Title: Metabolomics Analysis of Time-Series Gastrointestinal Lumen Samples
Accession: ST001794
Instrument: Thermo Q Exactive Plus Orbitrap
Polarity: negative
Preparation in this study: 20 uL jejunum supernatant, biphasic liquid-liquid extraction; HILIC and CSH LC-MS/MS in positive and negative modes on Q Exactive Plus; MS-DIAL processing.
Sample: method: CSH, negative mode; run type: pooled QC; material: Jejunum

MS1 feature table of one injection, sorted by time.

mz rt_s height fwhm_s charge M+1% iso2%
123.900 3 2.8e5 3 - - -
137.026 4 2.5e5 3 - - -
325.183 6 1.5e5 18 - - -
269.247 6 1.3e5 2 - - -
212.926 7 3.3e5 4 - - -
287.910 7 1.1e5 4 - - -
114.934 8 4.5e5 4 - - -
135.034 8 1.9e5 8 - - -
214.080 10 5.7e5 2 - - -
211.225 11 2.0e5 4 - - -
135.034 14 1.6e5 7 - - -
212.133 14 6.8e5 6 - - -
114.934 15 6.0e5 7 - - -
260.915 15 1.4e5 5 - - -
213.088 15 1.2e5 9 - - -
364.888 15 1.1e5 5 - - -
137.026 16 2.9e5 11 - - -
147.945 16 1.6e5 8 - - -
116.971 17 1.9e5 4 - - -
137.026 18 2.6e5 4 - - -
139.005 18 2.0e5 3 - - -
158.869 18 1.6e5 11 - - -
114.935 18 6.1e5 2 - - -
212.048 19 1.2e5 3 - - -
213.133 19 1.2e5 12 - - -
160.867 19 1.1e5 7 - - -
114.935 20 6.6e5 2 - - -
171.137 20 1.2e5 6 - - -
263.627 21 3.7e5 1 - - -
367.242 21 1.1e6 2 - - -
236.915 21 4.6e5 1 - - -
369.239 21 3.9e5 2 - - -
241.118 22 1.0e6 1 - - -
123.900 22 1.0e6 5 - - -
162.837 22 7.3e5 1 - - -
160.840 22 7.3e5 1 - - -
395.097 22 7.1e5 1 - - -
134.893 22 6.3e5 2 - - -
132.866 22 6.0e5 3 - - -
215.066 22 5.3e5 2 - - -
125.898 22 5.0e5 4 - - -
161.023 22 4.6e5 1 - - -
134.863 22 3.9e5 2 - - -
267.071 22 3.5e5 3 - - -
136.890 22 2.0e5 2 - - -
127.896 22 1.9e5 3 - - -
189.002 22 1.1e6 1 - - -
447.058 22 1.1e6 1 - - -
197.806 22 9.6e5 2 - - -
270.990 22 7.9e5 2 - - -
433.111 22 6.4e5 2 - - -
117.018 22 5.3e5 2 - - -
199.803 22 5.2e5 2 - - -
137.021 22 5.2e5 2 - - -
359.075 22 4.7e5 2 - - -
369.027 22 4.4e5 2 - - -
233.011 22 4.1e5 2 - - -
225.061 22 4.1e5 5 - - -
217.118 22 4.0e5 1 - - -
202.070 22 2.9e5 3 - - -
169.832 22 2.6e5 3 - - -
383.097 22 2.5e5 2 - - -
231.134 22 2.1e5 3 - - -
201.075 22 1.7e5 2 - - -
199.060 22 1.5e5 2 - - -
204.980 22 1.1e6 2 - - -
245.011 22 1.1e6 2 - - -
246.990 22 8.8e5 2 - - -
257.011 22 8.8e5 2 - - -
283.027 22 8.6e5 3 - - -
173.080 22 8.6e5 4 - - -
212.133 22 7.6e5 4 - - -
153.018 22 5.3e5 2 - - -
261.006 22 5.1e5 2 - - -
539.136 22 5.1e5 3 - - -
145.049 22 4.0e5 2 - - -
339.016 22 3.1e5 2 - - -
137.034 22 3.0e5 3 - - -
176.039 22 2.8e5 3 - - -
135.034 22 2.3e5 10 - - -
163.038 22 1.8e5 3 - - -
277.118 22 1.7e5 2 - - -
116.075 23 1.0e6 2 - - -
556.329 23 9.6e5 2 - - -
243.170 23 6.4e5 1 - - -
139.005 23 6.3e5 3 - - -
501.283 23 6.1e5 2 - - -
203.000 23 6.1e5 2 - - -
462.284 23 5.9e5 2 - - -
378.100 23 4.8e5 2 - - -
229.154 23 4.3e5 2 - - -
413.162 23 4.2e5 2 - - -
159.065 23 4.2e5 2 - - -
263.016 23 3.9e5 3 - - -
125.095 23 3.5e5 2 - - -
261.123 23 3.1e5 2 - - -
159.101 23 3.1e5 3 - - -
211.096 23 3.0e5 4 - - -
180.032 23 2.8e5 2 - - -
167.835 23 2.7e5 3 - - -
129.054 23 2.6e5 3 - - -
143.069 23 2.6e5 3 - - -
172.096 23 2.6e5 1 - - -
165.018 23 2.2e5 4 - - -
157.049 23 1.3e5 3 - - -
171.065 23 1.2e5 2 - - -
124.572 23 5.8e5 2 - - -
293.175 23 4.7e5 2 - - -
200.128 23 4.2e5 3 - - -
128.570 23 3.9e5 2 - - -
419.037 23 3.0e5 2 - - -
213.123 23 2.8e5 2 - - -
114.934 24 1.1e6 3 - - -
840.402 24 1.1e6 1 1 53 -
563.180 24 1.0e6 2 1 25 -
325.183 24 8.5e5 2 - - -
481.242 24 7.9e5 3 - - -
311.167 24 6.8e5 1 - - -
116.933 24 6.7e5 14 - - -
207.047 24 5.6e5 2 - - -
253.092 24 5.0e5 2 - - -
329.063 24 1.4e5 3 - - -
119.033 24 8.6e5 3 - - -
239.076 24 8.2e5 2 - - -
205.051 24 8.0e5 3 - - -
149.044 24 7.6e5 2 - - -
243.061 24 7.4e5 2 - - -
131.033 24 6.6e5 3 - - -
477.101 24 6.2e5 2 - - -
213.015 24 4.3e5 2 - - -
387.112 24 4.3e5 2 - - -
289.070 24 4.3e5 2 - - -
323.097 24 4.2e5 2 - - -
151.024 24 4.1e5 1 - - -
277.072 24 4.0e5 3 - - -
497.107 24 3.7e5 2 - - -
221.065 24 3.4e5 3 - - -
263.076 24 3.2e5 2 - - -
125.023 24 3.1e5 2 - - -
207.066 24 2.9e5 3 - - -
379.102 24 2.6e5 2 - - -
133.049 24 2.2e5 5 - - -
307.081 25 9.8e5 2 - - -
203.081 25 9.1e5 4 - - -
305.050 25 8.2e5 2 - - -
237.060 25 7.5e5 2 - - -
173.007 25 7.5e5 2 - - -
296.133 25 7.3e5 1 - - -
116.070 25 7.2e5 2 - - -
209.021 25 6.6e5 2 - - -
142.997 25 6.4e5 2 - - -
352.102 25 6.4e5 2 - - -
361.093 25 5.8e5 2 - - -
147.028 25 5.8e5 3 - - -
350.086 25 5.4e5 3 - - -
163.059 25 4.6e5 3 - - -
145.060 25 4.5e5 2 - - -
227.139 25 4.4e5 4 - - -
311.076 25 3.8e5 3 - - -
397.076 25 3.7e5 2 - - -
337.055 25 3.5e5 3 - - -
253.071 25 3.5e5 2 - - -
195.086 25 3.3e5 3 - - -
323.076 25 3.0e5 3 - - -
483.130 25 2.8e5 1 - - -
165.040 25 1.1e6 2 - - -
299.102 25 1.1e6 2 - - -
212.089 25 9.2e5 6 - - -
219.050 25 7.7e5 2 - - -
349.091 25 7.3e5 4 - - -
177.039 25 6.9e5 2 - - -
164.034 25 4.3e5 3 - - -
176.034 25 3.3e5 3 - - -
165.074 25 2.7e5 4 - - -
126.999 25 1.0e6 4 - - -
287.055 25 8.3e5 6 - - -
324.178 25 5.7e5 3 - - -
334.092 25 2.4e5 2 - - -
166.049 25 2.1e5 2 - - -
348.071 25 1.9e5 2 - - -
422.238 26 7.9e5 2 - - -
596.285 26 5.6e5 2 - - -
241.081 26 3.4e5 3 - - -
153.054 26 3.3e5 2 - - -
185.117 26 3.0e5 2 - - -
415.102 26 2.7e5 3 - - -
246.073 26 2.4e5 2 - - -
166.031 26 2.0e5 3 - - -
156.989 26 9.6e5 5 - - -
285.180 26 7.3e5 2 - - -
240.134 26 5.1e5 2 - - -
175.023 26 3.9e5 3 - - -
628.305 26 3.6e5 2 - - -
305.159 26 2.9e5 2 - - -
333.060 26 1.2e5 2 - - -
197.117 26 1.1e5 2 - - -
628.368 27 8.7e5 5 1 42 -
205.043 27 8.5e5 4 - - -
225.159 27 7.9e5 2 - - -
329.232 27 7.8e5 3 - - -
913.612 27 7.0e5 2 1 60 -
469.112 27 4.5e5 4 - - -
317.065 27 4.4e5 3 - - -
173.117 27 2.7e5 5 - - -
565.300 27 1.7e5 3 - - -
243.171 27 5.7e5 2 - - -
470.286 27 5.3e5 3 - - -
199.132 27 5.3e5 2 - - -
256.191 27 3.6e5 2 - - -
140.984 27 3.6e5 3 - - -
499.269 27 2.3e5 2 - - -
184.042 27 2.0e5 4 - - -
146.023 27 1.8e5 4 - - -
147.043 27 1.5e5 4 - - -
187.132 27 1.2e5 3 - - -
465.320 28 1.1e6 2 1 32 -
612.310 28 1.0e6 3 - - -
124.574 28 7.9e5 2 - - -
512.303 28 6.2e5 2 - - -
124.822 28 5.2e5 2 - - -
211.132 28 5.2e5 3 - - -
309.169 28 5.0e5 3 - - -
784.389 28 3.9e5 1 - - -
141.047 28 1.8e5 2 - - -
241.143 28 1.8e5 3 - - -
283.109 28 8.5e5 1 - - -
121.028 28 3.9e5 3 - - -
304.211 28 3.7e5 4 - - -
244.063 28 3.5e5 3 - - -
212.020 29 1.1e6 4 - - -
212.133 29 9.3e5 4 - - -
135.043 29 6.4e5 2 - - -
315.135 29 5.7e5 1 - - -
144.044 29 5.7e5 2 - - -
267.065 29 5.3e5 2 - - -
377.271 29 5.2e5 2 - - -
509.309 29 3.9e5 2 - - -
285.039 29 3.8e5 6 - - -
327.086 29 2.8e5 3 - - -
138.018 29 5.4e5 1 - - -
213.148 29 2.2e5 2 - - -
210.058 29 1.7e5 4 - - -
214.080 29 7.6e5 5 - - -
469.362 29 3.8e5 1 - - -
555.297 29 2.4e5 2 - - -
176.034 29 1.8e5 4 - - -
311.055 29 1.6e5 3 - - -
212.047 29 1.5e5 4 - - -
467.096 29 1.1e5 2 - - -
341.086 29 1.1e5 5 - - -
118.028 29 1.1e5 2 - - -
407.278 30 7.8e5 2 - - -
513.287 30 3.5e5 2 - - -
224.164 30 2.6e5 2 - - -
291.006 30 2.2e5 5 - - -
299.005 30 1.6e5 11 - - -
480.277 30 1.5e5 2 - - -
125.898 30 1.5e5 3 - - -
177.018 30 1.3e5 3 - - -
154.060 30 1.3e5 4 - - -
352.102 30 1.3e5 4 - - -
307.045 30 1.1e5 2 - - -
551.303 30 8.5e5 2 1 38 -
239.128 30 3.1e5 2 - - -
150.000 30 2.7e5 3 - - -
345.014 30 1.2e5 3 - - -
137.023 30 1.2e5 7 - - -
215.008 30 1.1e5 3 - - -
373.009 31 1.5e5 6 - - -
343.044 31 1.3e5 2 - - -
313.118 31 7.4e5 3 1 14 -
538.318 31 6.3e5 2 1 45 -
155.106 31 3.1e5 2 - - -
631.383 31 2.1e5 3 - - -
212.051 31 1.6e5 4 - - -
167.060 31 1.4e5 2 - - -
147.945 31 1.3e5 4 - - -
152.033 31 1.2e5 3 - - -
143.106 32 7.8e5 3 1 6 -
549.287 32 1.4e5 2 - - -
213.133 32 1.4e5 6 - - -
135.028 32 1.2e5 3 - - -
329.084 33 5.8e5 2 1 19 -
494.292 33 4.6e5 2 - - -
217.028 33 2.4e5 7 - - -
639.409 33 2.2e5 2 - - -
421.267 33 2.2e5 2 - - -
283.136 33 2.1e5 2 - - -
142.997 33 1.4e5 4 - - -
191.054 33 6.5e5 16 - - -
249.148 33 4.1e5 2 - - -
354.090 33 2.0e5 14 - - -
208.984 33 1.2e5 2 - - -
143.049 34 4.3e5 2 - - -
541.318 34 2.6e5 3 1 20 -
464.266 34 2.2e5 2 - - -
135.034 34 1.6e5 7 - - -
358.150 34 1.5e5 3 - - -
711.268 34 1.6e5 2 - - -
169.122 34 5.3e5 3 - - -
313.237 34 4.9e5 3 1 19 -
275.164 34 2.7e5 2 - - -
217.047 34 2.2e5 7 - - -
398.071 34 1.5e5 7 - - -
335.221 35 3.5e5 4 - - -
212.099 35 1.4e5 2 - - -
381.226 35 1.2e5 2 - - -
497.292 35 1.1e5 3 - - -
445.185 35 5.2e5 2 1 42 -
558.318 35 3.3e5 1 - - -
359.182 35 2.3e5 2 - - -
307.157 36 2.3e5 1 - - -
309.152 36 1.5e5 3 - - -
178.943 36 1.7e5 7 - - -
211.227 36 1.6e5 2 - - -
175.951 36 1.6e5 7 - - -
309.206 37 4.5e5 4 1 26 -
212.132 37 1.0e6 6 1 11 -
176.948 37 6.9e5 47 - - -
471.116 37 3.4e5 3 - - -
429.250 37 3.1e5 3 1 31 46
379.154 37 2.3e5 3 - - -
239.058 37 1.8e5 2 - - -
473.111 37 1.7e5 2 - - -
287.910 37 1.3e5 5 - - -
293.211 38 5.0e5 2 - - -
323.221 38 3.6e5 3 1 16 -
226.995 38 1.7e5 13 - - -
413.256 38 5.7e5 4 1 20 34
234.919 38 4.0e5 50 - - -
359.269 38 2.8e5 4 - - -
437.300 38 1.4e5 3 - - -
370.867 38 1.3e5 4 - - -
364.887 38 1.1e5 5 - - -
286.911 39 6.8e5 11 - - -
288.907 39 3.9e5 10 - - -
144.973 39 1.9e5 6 - - -
212.100 39 1.3e5 4 - - -
313.180 39 9.9e5 2 - - -
183.137 39 3.9e5 3 - - -
315.252 40 3.3e5 3 - - -
291.195 40 2.5e5 3 - - -
537.322 40 1.6e5 2 - - -
267.195 40 1.3e5 2 - - -
292.945 40 2.0e5 10 - - -
207.137 40 1.7e5 2 - - -
414.885 40 1.4e5 4 - - -
132.866 40 1.2e5 4 - - -
395.242 41 1.0e6 2 1 22 -
431.219 41 9.0e5 2 - - -
212.926 41 2.3e5 4 - - -
211.226 41 1.7e5 6 - - -
212.020 41 8.8e5 2 - - -
279.162 41 5.0e5 2 - - -
137.026 41 3.0e5 8 - - -
212.051 41 1.7e5 17 - - -
339.216 41 5.6e5 2 - - -
481.297 41 4.9e5 3 - - -
271.227 41 3.1e5 3 - - -
236.915 41 2.1e5 8 - - -
323.167 41 1.9e5 5 - - -
173.007 41 1.1e5 3 - - -
371.242 42 1.3e5 1 - - -
229.180 42 6.0e5 2 - - -
329.211 42 4.3e5 3 - - -
485.132 43 1.0e6 3 1 28 33
393.170 43 5.8e5 3 1 25 -
369.125 43 1.8e5 3 - - -
489.123 43 1.7e5 3 - - -
563.108 43 1.6e5 3 - - -
225.184 43 1.4e5 1 - - -
212.014 43 8.1e5 4 - - -
124.967 43 2.8e5 46 - - -
212.096 43 1.7e5 5 - - -
233.923 44 2.5e5 12 - - -
535.308 44 6.2e5 2 1 34 -
529.300 44 6.0e5 2 1 31 -
135.034 45 1.9e5 16 - - -
229.180 45 9.1e5 1 - - -
185.153 45 8.9e5 2 - - -
197.153 45 8.8e5 2 - - -
317.211 45 8.5e5 2 - - -
212.133 45 8.2e5 6 - - -
407.185 45 5.2e5 2 - - -
319.226 45 4.6e5 2 - - -
311.221 45 4.1e5 2 - - -
183.011 45 3.9e5 2 - - -
171.137 45 3.7e5 2 - - -
323.188 45 3.3e5 2 - - -
335.221 45 1.4e5 1 - - -
428.872 46 4.1e5 2 - - -
329.175 46 2.5e5 2 - - -
426.875 46 2.0e5 2 - - -
137.026 46 1.9e5 2 - - -
139.038 46 2.3e5 3 - - -
368.245 46 1.8e5 2 - - -
238.910 46 1.2e5 3 - - -
377.271 46 1.3e5 4 - - -
237.870 46 1.2e5 4 - - -
254.960 47 2.6e5 18 - - -
